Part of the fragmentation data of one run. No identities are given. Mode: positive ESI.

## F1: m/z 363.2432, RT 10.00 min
- S over 30%: 307.180; 363.245; 188.107
- M 10 to 30%: 160.112
- W up to 10%: 289.170

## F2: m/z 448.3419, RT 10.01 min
- S over 30%: 112.112; 448.342; 430.332
- M 10 to 30%: 412.321
- W up to 10%: 107.086; 164.144; 266.211; 191.143

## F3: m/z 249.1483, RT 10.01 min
- S over 30%: 175.112; 249.148; 189.127
- M 10 to 30%: 217.123
- W up to 10%: 119.086; 133.101; 171.117; 147.117; 161.096; 149.096; 105.070; 157.101; 107.086; 175.148; 147.081; 189.163; 161.133; 109.065; 81.034; 136.088; 123.080; 93.070

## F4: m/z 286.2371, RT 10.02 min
- S over 30%: 254.211
- M 10 to 30%: 228.160; 208.206; 95.085
- W up to 10%: 226.217; 191.179; 109.101; 81.070; 209.190; 121.101; 135.117; 130.159; 149.133; 107.086; 286.239; 83.086; 99.080; 152.143; 97.101

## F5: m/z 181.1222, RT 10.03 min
- S over 30%: 121.101; 123.117; 181.122; 153.127
- M 10 to 30%: 125.060; 93.070
- W up to 10%: 81.070; 105.070; 97.065; 123.081; 79.054; 95.085; 116.972; 107.086; 119.086; 91.054; 138.104

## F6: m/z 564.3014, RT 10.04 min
- S over 30%: 201.112
- M 10 to 30%: 111.044; 387.202
- W up to 10%: 143.070; 115.075; 169.086; 129.055; 161.081; 83.049; 227.128; 97.065

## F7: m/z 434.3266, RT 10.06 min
- S over 30%: 112.112; 434.327; 416.316
- W up to 10%: 398.306; 93.070; 177.128; 164.143; 266.211

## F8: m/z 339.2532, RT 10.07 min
- S over 30%: 321.242; 289.216
- M 10 to 30%: 165.128; 261.221; 109.065; 307.226; 95.086
- W up to 10%: 81.070; 99.081; 107.086; 119.086; 177.127; 105.070; 147.117; 93.070; 181.159; 109.101; 265.180; 163.112; 191.143; 133.101; 121.065

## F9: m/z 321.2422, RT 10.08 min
- S over 30%: 289.216; 321.242
- M 10 to 30%: 109.065; 165.128; 107.086; 81.070; 95.086; 261.221; 109.101; 93.070; 119.086; 133.101; 105.070; 289.180; 173.133; 159.117; 145.101; 121.101; 265.108
- W up to 10%: 97.065; 121.065; 163.111

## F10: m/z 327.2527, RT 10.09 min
- S over 30%: 277.216; 113.096; 85.101; 121.101; 95.086; 139.112; 309.241; 81.070; 147.117; 93.070
- M 10 to 30%: 149.096; 107.086; 309.148; 183.138; 165.128; 295.225; 155.107; 97.101; 203.107; 109.101; 79.054; 131.085

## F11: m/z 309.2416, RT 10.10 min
- S over 30%: 277.216; 309.242; 95.086; 107.086; 93.070
- M 10 to 30%: 81.070; 121.101; 135.117; 151.112; 109.101; 125.096; 161.133; 119.086; 133.101; 147.117; 97.101; 221.117; 85.101; 165.127; 99.081; 105.070; 277.180

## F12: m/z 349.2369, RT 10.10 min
- S over 30%: 349.237
- M 10 to 30%: 261.148; 151.075; 331.226; 189.127; 95.086; 219.138; 243.138; 81.070; 109.101; 201.127; 133.101; 119.086
- W up to 10%: 121.101; 137.096; 107.086; 173.132; 215.143; 233.154; 249.148; 257.190; 197.132

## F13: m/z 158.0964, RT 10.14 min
- S over 30%: 158.097
- M 10 to 30%: 143.073
- W up to 10%: 102.091

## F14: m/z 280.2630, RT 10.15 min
- S over 30%: 95.086; 81.070; 263.237; 245.226; 109.101; 83.086; 280.263; 149.023; 150.027; 97.101; 133.101; 147.117; 123.117
- M 10 to 30%: 121.101; 119.086; 93.070; 135.117; 161.133; 107.086; 149.133; 105.070; 163.148

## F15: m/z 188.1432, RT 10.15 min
- S over 30%: 188.143
- M 10 to 30%: 160.112; 146.096; 132.081
- W up to 10%: 145.089; 173.084; 130.065; 144.081; 118.065; 132.102; 173.120; 159.104; 131.073; 106.065; 158.097

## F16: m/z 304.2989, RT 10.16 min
- S over 30%: 304.299; 91.054
- M 10 to 30%: 212.237
- W up to 10%: 130.065; 131.069

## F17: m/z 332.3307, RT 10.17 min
- S over 30%: 119.086; 332.332
- M 10 to 30%: 212.237; 91.054
- W up to 10%: 136.112; 117.070; 240.269; 95.086

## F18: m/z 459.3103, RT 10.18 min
- S over 30%: 441.300; 459.315; 123.044; 183.065
- M 10 to 30%: 109.101; 189.164; 135.117; 251.127; 225.112; 95.086; 211.097; 163.148; 203.180; 121.101; 119.086; 175.148; 107.086; 149.133; 423.290; 259.242; 133.101; 123.117

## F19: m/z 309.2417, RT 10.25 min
- S over 30%: 277.216; 81.070; 93.070; 95.086; 107.086; 89.060; 133.101; 121.101
- M 10 to 30%: 151.096; 135.117; 109.101; 119.086; 309.241; 98.984; 149.133; 79.054; 165.127; 161.133; 147.117; 259.205; 105.070; 131.086

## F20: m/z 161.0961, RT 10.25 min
- S over 30%: 161.096; 133.065
- M 10 to 30%: 105.070; 119.086
- W up to 10%: 133.101; 91.054; 143.085

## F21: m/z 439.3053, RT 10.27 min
- S over 30%: 109.101; 95.049; 169.086
- M 10 to 30%: 137.060; 81.070; 193.159; 141.091; 109.065; 159.117; 93.070; 107.086; 135.117; 95.086
- W up to 10%: 121.101; 123.117; 83.049; 151.112; 105.070; 145.101; 219.139; 119.086; 103.039

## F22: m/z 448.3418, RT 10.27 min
- S over 30%: 112.112; 448.342; 430.332
- M 10 to 30%: 412.322
- W up to 10%: 107.086; 164.144; 266.212; 191.143; 142.123; 95.086

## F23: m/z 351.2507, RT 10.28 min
- S over 30%: 351.250
- W up to 10%: 333.326; 95.085; 121.101; 133.101; 109.101; 119.086; 177.091; 333.241; 145.101; 107.085; 93.070; 159.116; 105.070; 301.178; 301.214; 131.085; 263.163; 81.070; 161.096; 319.189; 175.111

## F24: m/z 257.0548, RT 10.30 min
- S over 30%: 200.993; 257.055; 199.989
- W up to 10%: 120.076; 176.139; 159.117; 119.074

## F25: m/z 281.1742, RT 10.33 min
- S over 30%: 165.091; 249.149; 281.175; 225.112
- M 10 to 30%: 221.154; 193.086; 75.044; 189.128; 207.138
- W up to 10%: 161.133; 207.102; 249.185; 175.112; 217.123; 147.117; 105.070; 135.081; 115.039; 119.086; 208.146; 123.080; 133.065

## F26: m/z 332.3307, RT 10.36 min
- S over 30%: 332.331; 91.054
- M 10 to 30%: 240.269
- W up to 10%: 119.086

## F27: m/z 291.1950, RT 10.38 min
- S over 30%: 291.195
- M 10 to 30%: 75.044; 89.060; 259.169
- W up to 10%: 227.143; 105.070; 129.070; 195.117; 171.117; 161.096; 151.097; 131.086; 101.060; 85.101; 117.070; 121.065; 119.086; 93.070; 91.054; 157.101; 135.080; 79.054

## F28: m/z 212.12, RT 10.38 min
- S over 30%: 128.026; 85.101
- M 10 to 30%: 212.120
- W up to 10%: 174.119; 93.057

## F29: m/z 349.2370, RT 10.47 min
- S over 30%: 275.200; 349.236
- M 10 to 30%: 317.211; 201.164; 243.174; 285.184; 147.117; 225.164; 173.096
- W up to 10%: 199.148; 257.190; 133.101; 187.112; 95.086; 289.215; 239.179; 197.132; 207.138; 299.200; 159.117; 109.101; 107.086

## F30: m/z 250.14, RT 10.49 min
- S over 30%: 214.159; 199.136
- M 10 to 30%: 172.112
- W up to 10%: 194.073; 184.112; 227.041; 171.104; 208.089

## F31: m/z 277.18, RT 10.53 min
- S over 30%: 277.179; 203.143; 161.096; 221.118
- M 10 to 30%: 217.159
- W up to 10%: 245.154; 185.133; 147.081; 179.107; 119.086; 133.101; 135.080; 143.086; 105.070; 175.112; 97.065; 189.091; 199.148; 93.070; 157.101; 161.132; 107.086

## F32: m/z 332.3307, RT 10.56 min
- S over 30%: 332.331; 91.054
- M 10 to 30%: 240.269
- W up to 10%: 119.086; 212.238

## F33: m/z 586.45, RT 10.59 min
- S over 30%: 89.060; 133.086
- M 10 to 30%: 177.112; 85.101; 569.425
- W up to 10%: 117.091; 87.044; 415.254; 97.101; 287.258; 99.117; 243.232; 447.348; 221.137; 586.455; 155.179; 131.070; 83.086

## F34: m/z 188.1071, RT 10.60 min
- S over 30%: 160.112
- M 10 to 30%: 118.065; 145.089
- W up to 10%: 188.107

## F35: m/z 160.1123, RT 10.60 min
- S over 30%: 160.112
- M 10 to 30%: 145.089; 118.065
- W up to 10%: 144.081; 131.073; 132.081; 130.065; 91.054; 143.085; 106.065

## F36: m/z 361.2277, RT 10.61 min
- S over 30%: 188.107; 160.112; 361.228
- W up to 10%: 346.201; 331.180; 146.097; 118.065

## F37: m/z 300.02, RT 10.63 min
- S over 30%: 173.120; 158.097; 300.024
- W up to 10%: 131.073

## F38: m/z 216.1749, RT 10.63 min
- S over 30%: 216.175; 160.112
- M 10 to 30%: 174.128
- W up to 10%: 118.065; 158.097; 146.097; 132.081; 144.080; 145.089; 106.065

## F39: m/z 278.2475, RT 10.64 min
- S over 30%: 95.086; 81.070; 261.222; 117.055; 109.101; 243.211; 121.101; 93.070; 107.086; 135.117; 123.117
- M 10 to 30%: 278.248; 149.133; 163.148; 173.133; 135.065; 103.039; 131.086; 137.133; 79.055; 177.164; 159.117

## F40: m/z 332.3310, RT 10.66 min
- S over 30%: 332.331; 91.054
- M 10 to 30%: 240.269
- W up to 10%: 302.245; 119.086; 291.193; 149.059; 212.237

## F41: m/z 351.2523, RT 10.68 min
- S over 30%: 351.251; 173.133
- M 10 to 30%: 315.232
- W up to 10%: 319.227; 185.133; 195.100; 119.086; 199.148; 107.086; 131.086; 133.101; 171.117; 217.159; 121.101; 191.143; 95.086; 333.243; 109.101; 93.070; 297.221; 209.115; 159.117

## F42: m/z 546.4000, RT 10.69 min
- S over 30%: 89.060; 133.086; 291.232; 121.065
- M 10 to 30%: 247.206; 165.091; 529.374; 177.112; 85.101; 403.232; 87.044; 147.080
- W up to 10%: 209.118; 335.259; 163.112; 93.070; 149.096; 447.348; 135.080; 315.181; 221.138; 121.101

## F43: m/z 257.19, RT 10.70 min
- S over 30%: 173.133; 257.190; 135.117; 131.086; 133.101
- M 10 to 30%: 145.101; 215.180; 161.133; 123.081; 201.128; 95.086; 105.070; 171.117; 159.117; 187.148; 107.086; 125.096
- W up to 10%: 119.086; 229.195; 121.101; 157.101; 162.140

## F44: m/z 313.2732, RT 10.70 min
- S over 30%: 95.086; 81.070; 83.086; 97.101; 109.101; 245.227; 263.237; 299.257; 123.117; 141.128; 155.143; 107.086; 133.101; 111.117
- M 10 to 30%: 119.086; 93.070; 281.248; 85.101; 121.101; 161.133; 137.132; 147.117

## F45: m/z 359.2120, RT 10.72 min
- S over 30%: 303.149
- M 10 to 30%: 288.126; 359.215
- W up to 10%: 186.128; 275.154; 129.055; 171.104; 101.060; 261.139

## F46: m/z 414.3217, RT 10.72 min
- S over 30%: 271.154; 121.065; 89.060; 165.091
- M 10 to 30%: 133.086; 85.101; 209.117
- W up to 10%: 93.070; 397.295; 177.113; 291.232; 147.081; 183.102; 247.206; 346.241; 91.054; 227.127; 149.096

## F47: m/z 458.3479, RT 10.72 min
- S over 30%: 315.180; 89.060; 121.065; 133.086; 165.091; 441.322
- M 10 to 30%: 291.231; 209.117; 85.101; 247.206; 147.081; 177.112
- W up to 10%: 93.070; 227.128; 149.096; 447.347; 87.044; 163.112; 135.080; 271.153; 119.085; 107.085

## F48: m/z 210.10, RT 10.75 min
- S over 30%: 168.077; 154.042
- M 10 to 30%: 150.066
- W up to 10%: 151.048; 151.070; 192.102; 151.087; 172.112

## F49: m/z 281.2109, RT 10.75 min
- S over 30%: 249.185; 189.164; 81.070; 95.086; 93.070; 119.086; 133.101; 107.086; 281.212; 231.175; 147.117; 121.101; 161.097; 109.101; 105.070
- M 10 to 30%: 135.117; 83.086; 147.081; 97.065; 79.054; 97.101; 91.054

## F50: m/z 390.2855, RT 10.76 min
- S over 30%: 189.112; 111.081; 83.086
- M 10 to 30%: 139.075; 157.086; 143.070; 203.128; 359.242; 175.097; 125.096
- W up to 10%: 161.081; 111.044; 143.107; 107.086; 135.117; 139.112; 93.070; 97.101; 171.102; 125.060; 129.091; 309.205

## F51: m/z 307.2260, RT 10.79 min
- S over 30%: 275.201; 307.230; 107.086; 119.086; 93.070; 81.070; 133.101; 147.117; 95.086; 159.117; 151.112
- M 10 to 30%: 105.070; 79.054; 121.102; 91.054; 149.096; 163.112; 109.101; 219.174; 123.117; 83.086; 135.117

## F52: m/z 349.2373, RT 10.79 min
- S over 30%: 349.234
- M 10 to 30%: 191.143; 317.211
- W up to 10%: 299.200; 107.086; 95.086; 159.117; 133.102; 147.116; 93.070; 123.080; 109.101; 121.101; 175.131; 105.070; 81.070; 119.085; 285.183; 173.132; 135.080; 201.126; 145.101

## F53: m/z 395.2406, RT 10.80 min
- S over 30%: 395.238
- M 10 to 30%: 222.068; 194.073
- W up to 10%: 365.142; 159.105; 380.161; 263.163

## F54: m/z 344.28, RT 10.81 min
- S over 30%: 329.201
- M 10 to 30%: 90.055; 314.177
- W up to 10%: 313.169; 326.269; 186.128; 171.103; 187.132; 155.107; 172.108

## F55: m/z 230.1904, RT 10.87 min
- S over 30%: 174.128; 230.190; 160.112
- W up to 10%: 189.113; 148.087; 132.081; 202.158

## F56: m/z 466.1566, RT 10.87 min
- S over 30%: 299.061; 466.157
- M 10 to 30%: 450.125; 283.030; 281.050
- W up to 10%: 267.000; 408.079; 302.060; 301.061; 348.058; 227.041

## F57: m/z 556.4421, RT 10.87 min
- S over 30%: 89.060; 133.086
- M 10 to 30%: 87.044; 177.112; 85.101
- W up to 10%: 539.417; 371.227; 407.278; 117.091; 257.248; 97.101; 111.117; 90.977; 221.138; 301.273; 83.086; 125.096; 216.923; 105.070; 99.117; 169.195; 447.346

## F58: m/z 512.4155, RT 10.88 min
- S over 30%: 89.060; 133.086
- M 10 to 30%: 177.112; 495.391; 85.101; 327.201
- W up to 10%: 257.249; 301.274; 447.346; 97.101; 117.091; 221.139; 87.044; 170.117; 283.173; 83.086; 239.148; 111.117

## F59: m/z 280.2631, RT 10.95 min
- S over 30%: 263.237; 95.086; 81.070; 245.226; 280.263; 109.101; 83.086; 123.117; 97.101; 133.101
- M 10 to 30%: 121.101; 147.117; 119.086; 161.132; 149.133; 163.148; 137.132; 135.117; 165.164; 93.070; 114.091; 100.076

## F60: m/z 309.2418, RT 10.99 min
- S over 30%: 277.216; 151.112
- M 10 to 30%: 93.070; 107.086; 95.049; 81.070; 161.133; 125.096; 79.054; 147.117; 133.101; 105.070; 95.086; 81.034; 149.133; 97.101; 121.101; 203.128; 135.117; 109.101; 91.054
- W up to 10%: 241.195

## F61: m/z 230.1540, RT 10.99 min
- S over 30%: 202.159
- M 10 to 30%: 160.112; 230.157
- W up to 10%: 174.128; 187.136; 146.097; 118.065; 144.081

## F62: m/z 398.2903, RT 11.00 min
- S over 30%: 117.055; 255.123
- M 10 to 30%: 85.101; 177.091; 149.096
- W up to 10%: 121.065; 133.065; 349.239; 135.080; 105.070; 165.091; 149.023; 121.102

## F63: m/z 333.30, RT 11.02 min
- S over 30%: 89.060; 151.097
- M 10 to 30%: 85.101; 133.086; 301.216
- W up to 10%: 111.117; 91.054; 117.055; 107.086; 107.070; 95.086; 119.086; 137.096; 159.117; 109.101; 92.058; 315.231; 241.271; 121.101; 165.091; 157.101; 81.070

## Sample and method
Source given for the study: environmental samples
MS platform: Q Exactive
Extract: PPL solid phase extraction
Setting: coral reef
Material: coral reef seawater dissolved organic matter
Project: Coral Reef DOM - HRAMP
